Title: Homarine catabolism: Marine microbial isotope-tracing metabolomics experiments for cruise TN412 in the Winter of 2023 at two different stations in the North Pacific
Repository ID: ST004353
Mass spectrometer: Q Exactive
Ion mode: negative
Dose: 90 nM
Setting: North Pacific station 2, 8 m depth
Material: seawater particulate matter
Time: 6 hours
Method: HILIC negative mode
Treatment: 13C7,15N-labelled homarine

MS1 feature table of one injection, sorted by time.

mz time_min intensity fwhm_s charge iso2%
115.075 4.54 1.6e5 37 - -
116.927 4.54 1.6e5 85 - -
215.009 4.54 7.6e4 23 - -
189.942 4.54 5.3e4 14 - -
97.040 4.55 2.4e5 5 - -
84.019 4.55 1.4e5 4 - -
94.040 4.55 1.1e5 5 - -
151.062 4.55 8.9e4 5 - -
164.046 4.55 7.2e4 6 - -
112.050 4.55 7.0e4 6 - -
119.035 4.55 5.5e4 27 - -
685.776 4.55 5.5e4 18 - -
146.054 4.55 5.3e4 9 - -
110.024 4.55 5.1e4 12 - -
115.050 4.55 5.1e4 23 - -
178.073 4.55 4.8e4 14 - -
94.004 4.55 4.6e4 9 - -
227.202 4.55 4.4e4 23 - -
123.019 4.55 4.3e4 14 - -
137.046 4.55 4.1e4 12 - -
213.074 4.57 1.6e5 8 - -
167.931 4.57 5.2e4 9 - -
401.871 4.57 4.8e4 37 - -
121.059 4.57 4.3e4 17 - -
171.138 4.58 4.4e4 20 - -
229.935 4.58 4.2e4 11 - -
91.021 4.61 2.5e5 400 - -
473.283 4.61 5.3e4 49 - -
122.024 4.63 8.3e4 39 - -
114.935 4.64 6.9e4 6 - -
116.933 4.64 4.2e4 17 - -
312.914 4.64 4.1e4 6 - -
63.991 4.66 4.2e4 18 - -
665.780 4.67 8.4e4 18 - -
74.991 4.67 4.8e4 15 - -
61.004 4.69 6.0e4 17 - -
155.001 4.72 6.9e4 19 - -
134.046 4.72 6.6e4 6 - -
61.017 4.74 4.2e5 5 - -
211.912 4.74 6.5e4 33 - -
89.023 4.75 5.6e4 49 - -
61.002 4.80 1.6e5 7 - -
90.970 4.81 4.2e4 50 - -
103.039 4.84 1.0e5 38 - -
139.937 4.84 5.2e4 13 - -
162.078 4.86 1.4e5 5 - -
79.029 4.86 8.2e4 6 - -
164.065 4.86 4.2e4 8 - -
133.051 4.87 4.5e5 39 - -
138.066 4.87 2.9e5 4 - -
67.029 4.87 2.1e5 5 - -
121.040 4.87 1.6e5 4 - -
84.019 4.87 1.2e5 4 - -
84.027 4.87 1.0e5 10 - -
110.043 4.87 9.9e4 6 - -
140.046 4.87 8.5e4 6 - -
146.054 4.87 7.4e4 5 - -
85.040 4.87 6.2e4 5 - -
164.046 4.87 6.2e4 15 - -
187.073 4.87 4.2e4 5 - -
139.062 4.87 4.2e4 8 - -
61.027 4.89 7.0e4 30 - -
224.094 4.92 4.1e4 17 - -
115.039 4.95 9.5e4 47 - -
212.235 4.95 4.3e4 7 - -
61.037 4.95 4.2e4 11 - -
61.017 4.97 2.1e5 5 - -
87.008 4.98 1.0e5 32 - -
139.006 5.03 8.6e4 24 - -
124.001 5.03 4.9e4 13 - -
189.089 5.03 4.9e4 9 - -
337.906 5.07 5.7e4 35 - -
632.794 5.09 5.4e4 42 - -
135.970 5.10 6.7e4 9 - -
226.109 5.10 4.3e4 13 - -
187.073 5.12 4.9e4 18 - -
171.067 5.13 4.5e5 22 - -
157.051 5.13 3.8e5 19 1 -
186.078 5.13 3.6e5 17 - -
96.056 5.13 2.7e5 25 - -
172.062 5.13 2.4e5 15 - -
108.056 5.13 2.3e5 21 - -
144.056 5.13 2.2e5 22 - -
173.083 5.13 2.1e5 20 - -
121.040 5.13 2.1e5 18 - -
149.046 5.13 2.0e5 12 - -
76.987 5.13 1.9e5 5 - -
198.078 5.13 1.9e5 19 - -
116.024 5.13 1.8e5 23 - -
119.060 5.13 1.5e5 15 - -
160.062 5.13 1.2e5 17 - -
185.083 5.13 1.2e5 19 - -
201.078 5.13 1.2e5 13 - -
119.024 5.13 1.2e5 23 - -
158.072 5.13 1.1e5 15 - -
165.077 5.13 1.1e5 16 - -
117.045 5.13 9.9e4 6 - -
94.040 5.13 9.2e4 12 - -
204.089 5.13 7.8e4 14 - -
176.082 5.13 7.4e4 10 - -
138.030 5.13 7.1e4 6 - -
61.027 5.13 7.0e4 33 - -
218.105 5.13 6.1e4 21 - -
193.073 5.13 6.0e4 17 - -
137.046 5.13 5.8e4 14 - -
146.046 5.13 5.5e4 14 - -
237.089 5.13 5.4e4 28 - -
176.057 5.13 5.0e4 25 - -
178.062 5.13 4.5e4 15 - -
119.035 5.13 4.4e4 10 - -
119.048 5.13 4.1e4 12 - -
82.029 5.15 4.8e5 20 - -
148.051 5.15 4.7e5 20 - -
131.035 5.15 4.7e5 14 - -
66.009 5.15 4.4e5 12 - -
110.035 5.15 4.1e5 12 - -
65.997 5.15 3.5e5 12 - -
111.055 5.15 3.5e5 12 - -
122.035 5.15 3.3e5 21 - -
95.024 5.15 3.0e5 21 - -
107.024 5.15 3.0e5 12 - -
134.071 5.15 1.9e5 12 - -
108.019 5.15 1.9e5 12 - -
69.008 5.15 1.9e5 12 - -
114.019 5.15 1.5e5 11 - -
162.078 5.15 1.4e5 20 - -
125.035 5.15 1.4e5 11 - -
111.019 5.15 1.3e5 10 - -
161.046 5.15 1.3e5 10 - -
225.089 5.15 1.1e5 17 - -
123.067 5.15 9.9e4 22 - -
151.062 5.15 9.4e4 7 - -
84.019 5.15 8.5e4 11 - -
113.035 5.15 8.3e4 13 - -
174.067 5.15 8.2e4 19 - -
76.003 5.15 7.4e4 6 - -
94.004 5.15 6.3e4 15 - -
179.057 5.15 5.4e4 20 - -
61.004 5.15 4.8e4 8 - -
160.070 5.15 4.8e4 12 - -
93.033 5.16 3.4e5 120 - -
61.005 5.16 6.7e4 15 - -
139.050 5.16 6.2e4 17 - -
151.039 5.16 4.9e4 15 - -
72.008 5.18 5.7e4 56 - -
68.024 5.18 4.1e4 8 - -
147.067 5.20 3.8e5 23 - -
80.964 5.20 3.3e5 106 - -
162.067 5.20 2.4e5 23 - -
202.073 5.20 1.5e5 18 - -
146.035 5.20 1.1e5 14 - -
191.093 5.20 1.1e5 14 - -
115.029 5.20 1.0e5 15 - -
228.089 5.20 8.3e4 19 - -
199.073 5.20 7.8e4 21 - -
166.062 5.20 7.8e4 12 - -
211.073 5.20 5.8e4 30 - -
176.094 5.20 5.5e4 17 - -
241.084 5.20 5.2e4 16 - -
131.043 5.20 5.1e4 16 - -
199.062 5.20 4.6e4 17 - -
132.039 5.20 4.5e4 9 - -
135.043 5.20 4.2e4 13 - -
134.046 5.21 4.6e5 28 1 -
146.071 5.21 2.4e5 22 - -
161.083 5.21 1.5e5 13 - -
187.062 5.21 1.2e5 21 - -
183.067 5.21 1.0e5 13 - -
210.078 5.21 9.9e4 13 - -
164.082 5.21 9.0e4 20 - -
143.035 5.21 8.4e4 12 - -
149.082 5.21 7.4e4 11 - -
147.030 5.21 5.9e4 30 - -
255.100 5.21 4.9e4 11 - -
243.100 5.21 4.8e4 59 - -
229.084 5.21 4.7e4 10 - -
184.062 5.23 9.6e4 14 - -
170.996 5.23 5.3e4 24 - -
89.013 5.24 1.9e5 15 - -
174.078 5.24 1.2e5 23 - -
196.062 5.24 7.7e4 15 - -
134.059 5.24 7.0e4 13 - -
201.089 5.24 6.2e4 19 - -
188.057 5.24 5.6e4 19 - -
665.780 5.24 5.3e4 26 - -
227.105 5.24 4.7e4 19 - -
96.044 5.24 4.3e4 18 - -
129.045 5.24 4.1e4 8 - -
61.001 5.26 3.1e5 17 - -
107.037 5.26 1.2e5 14 - -
84.044 5.26 1.2e5 12 - -
92.032 5.26 1.0e5 13 - -
122.071 5.26 9.2e4 6 - -
148.062 5.26 9.2e4 13 - -
150.030 5.26 6.4e4 17 - -
169.051 5.26 6.1e4 30 - -
123.019 5.26 5.9e4 50 - -
151.050 5.26 5.0e4 12 - -
92.026 5.26 4.7e4 7 - -
149.054 5.26 4.4e4 13 - -
